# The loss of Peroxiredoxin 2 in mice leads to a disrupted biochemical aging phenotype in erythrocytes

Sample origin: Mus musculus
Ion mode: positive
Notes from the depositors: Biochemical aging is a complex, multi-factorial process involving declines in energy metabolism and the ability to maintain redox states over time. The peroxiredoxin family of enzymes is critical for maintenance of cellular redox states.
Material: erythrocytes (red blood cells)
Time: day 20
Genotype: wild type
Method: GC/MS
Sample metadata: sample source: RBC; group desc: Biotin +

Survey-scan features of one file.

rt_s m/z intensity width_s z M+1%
238 71.5 8.2e4 1 - -
239 282.1 6.2e4 5 - -
239 206.5 1.5e5 2 - -
239 189.0 9.0e4 2 - -
239 209.1 9.0e4 2 - -
240 170.2 1.2e5 2 - -
240 189.3 1.2e5 2 - -
240 133.1 1.0e5 2 - -
241 191.2 1.3e5 2 - -
241 68.4 1.0e5 2 - -
241 50.4 8.1e4 1 - -
241 115.8 6.5e4 3 - -
242 96.0 1.1e5 2 - -
242 54.1 2.1e5 1 - -
242 55.1 1.7e5 1 - -
242 84.2 1.5e5 2 - -
242 113.2 1.1e5 1 - -
242 125.1 6.8e4 2 - -
242 112.2 6.7e4 1 - -
242 70.1 2.6e5 1 - -
242 124.2 1.4e5 1 - -
242 146.1 1.2e5 2 - -
242 141.1 1.1e5 2 - -
242 85.0 1.1e5 1 - -
242 57.1 1.1e5 2 - -
242 84.0 1.0e5 3 - -
242 82.1 8.4e4 1 - -
242 99.1 7.3e4 1 - -
242 129.2 6.8e4 2 - -
242 53.1 6.3e4 1 - -
244 78.1 1.0e5 2 - -
244 248.1 9.5e4 1 - -
244 206.8 1.9e5 1 - -
244 282.2 6.6e4 5 - -
245 71.4 2.1e5 2 - -
245 137.1 1.9e5 1 - -
245 192.2 1.8e5 5 - -
245 205.1 1.5e5 1 - -
245 159.0 1.4e5 1 - -
245 196.1 1.4e5 1 1 22
245 103.0 1.3e5 1 - -
245 189.2 1.2e5 2 - -
245 121.2 1.0e5 1 - -
245 187.7 1.0e5 2 - -
245 105.2 8.2e4 2 - -
245 257.8 7.4e4 1 - -
245 91.1 7.0e4 1 - -
245 190.1 6.5e4 2 - -
245 142.3 6.0e4 2 - -
245 115.1 2.6e5 1 - -
245 167.8 2.2e5 1 - -
245 130.0 2.1e5 1 - -
245 178.2 2.1e5 1 - -
245 144.2 1.9e5 1 - -
245 70.0 1.9e5 1 - -
245 86.0 1.7e5 2 - -
245 260.7 1.7e5 1 - -
245 99.1 1.7e5 1 - -
245 143.3 1.4e5 1 - -
245 157.2 1.4e5 2 - -
245 57.1 1.2e5 1 - -
245 87.0 1.2e5 1 - -
245 55.1 1.1e5 1 - -
245 61.2 1.1e5 1 - -
245 85.1 1.1e5 2 - -
245 114.1 1.0e5 1 - -
245 128.8 9.6e4 1 - -
245 63.1 9.2e4 2 - -
245 177.1 7.9e4 1 - -
245 250.1 7.7e4 1 - -
245 259.7 7.6e4 1 - -
245 172.3 7.5e4 2 - -
245 155.1 7.5e4 1 - -
245 136.0 6.9e4 1 - -
245 51.2 6.7e4 1 - -
245 60.0 6.4e4 1 - -
245 81.1 6.2e4 1 - -
245 123.0 6.0e4 1 - -
246 122.0 1.0e5 1 - -
246 84.0 9.7e4 1 - -
246 220.2 8.9e4 2 - -
246 193.1 8.1e4 3 - -
246 129.3 7.9e4 1 - -
246 179.1 7.3e4 1 - -
246 104.7 7.3e4 1 - -
246 52.1 7.1e4 1 - -
246 113.1 6.5e4 1 - -
247 206.0 8.2e4 2 - -
247 221.1 6.5e4 1 - -
248 170.1 6.7e4 3 - -
248 115.3 8.4e4 1 - -
249 145.5 6.4e4 3 - -
250 205.5 9.3e4 2 - -
250 296.1 6.7e4 1 - -
250 295.2 1.9e5 1 - -
250 206.3 1.2e5 1 - -
250 146.5 1.7e5 3 - -
251 187.8 1.1e5 1 - -
251 119.6 1.2e5 2 - -
252 221.1 7.4e4 2 - -
